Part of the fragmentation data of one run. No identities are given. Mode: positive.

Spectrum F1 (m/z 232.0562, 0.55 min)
<pre>
- peak 232.056 / 100.0
- peak 62.982 / 40.7
- peak 214.045 / 28.8
- peak 104.009 / 16.2
- peak 110.123 / 4.5
- peak 56.016 / 4.1
</pre>

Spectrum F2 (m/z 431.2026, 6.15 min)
<pre>
- peak 247.092 / 100.0
- peak 431.202 / 44.5
- peak 229.081 / 25.7
- peak 97.885 / 1.5
- peak 139.991 / 1.2
</pre>

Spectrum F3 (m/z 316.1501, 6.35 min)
<pre>
- peak 316.150 / 100.0
- peak 62.982 / 52.5
- peak 298.138 / 15.2
- peak 144.003 / 5.8
- peak 172.034 / 2.9
- peak 299.777 / 2.4
- peak 178.195 / 2.2
</pre>

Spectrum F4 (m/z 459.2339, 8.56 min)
<pre>
- peak 261.108 / 100.0
- peak 459.233 / 23.4
- peak 243.097 / 22.8
- peak 239.125 / 1.6
</pre>

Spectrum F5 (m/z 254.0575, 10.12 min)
<pre>
- peak 254.056 / 100.0
- peak 239.034 / 35.4
- peak 198.065 / 10.7
- peak 226.061 / 7.6
- peak 110.855 / 3.2
- peak 211.040 / 3.1
- peak 133.056 / 2.9
</pre>

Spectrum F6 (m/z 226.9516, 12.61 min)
<pre>
- peak 90.977 / 100.0
- peak 199.071 / 13.6
- peak 158.964 / 6.0
- peak 212.083 / 3.4
- peak 209.096 / 2.8
- peak 199.112 / 2.7
- peak 198.067 / 2.1
- peak 143.086 / 1.2
- peak 171.080 / 1.1
- peak 184.088 / 1.0
</pre>

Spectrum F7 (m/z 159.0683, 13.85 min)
<pre>
- peak 159.068 / 100.0
- peak 130.065 / 26.2
- peak 90.977 / 10.3
- peak 131.049 / 3.4
- peak 104.062 / 2.6
- peak 131.072 / 2.5
- peak 105.053 / 1.4
- peak 104.049 / 1.0
- peak 55.018 / 0.8
- peak 78.047 / 0.7
- peak 132.057 / 0.7
- peak 131.086 / 0.6
- peak 144.057 / 0.6
- peak 119.049 / 0.6
- peak 92.062 / 0.6
- peak 68.014 / 0.6
- peak 146.060 / 0.6
- peak 141.058 / 0.5
</pre>

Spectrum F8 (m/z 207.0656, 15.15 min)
<pre>
- peak 207.065 / 100.0
- peak 183.029 / 40.9
- peak 165.018 / 29.5
- peak 183.064 / 1.6
- peak 55.018 / 1.5
- peak 179.034 / 1.5
- peak 69.070 / 1.2
- peak 143.117 / 1.0
</pre>

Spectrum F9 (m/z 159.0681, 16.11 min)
<pre>
- peak 159.068 / 100.0
- peak 130.065 / 26.2
- peak 90.977 / 18.3
- peak 104.062 / 4.2
- peak 131.049 / 2.5
- peak 131.074 / 2.2
- peak 105.053 / 1.5
- peak 104.049 / 1.0
- peak 78.047 / 1.0
- peak 132.056 / 0.8
- peak 68.013 / 0.7
- peak 118.065 / 0.7
- peak 141.057 / 0.6
- peak 55.018 / 0.5
- peak 120.045 / 0.5
</pre>

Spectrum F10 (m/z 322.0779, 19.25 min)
<pre>
- peak 299.062 / 100.0
- peak 283.031 / 13.6
- peak 281.051 / 10.8
- peak 91.058 / 2.5
- peak 266.999 / 1.8
- peak 68.093 / 1.3
- peak 70.945 / 1.1
</pre>

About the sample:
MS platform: Q Exactive
Sample: material: NIH natural products library pooled plates 8, 10, 18, 20, 28; run type: standard; method: ddMS2 collision energy 60 eV with in-source fragmentation
Data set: IIN - Benchmarking dataset - NIH Natural Products - Dilutions and in-source fragmentation experiments
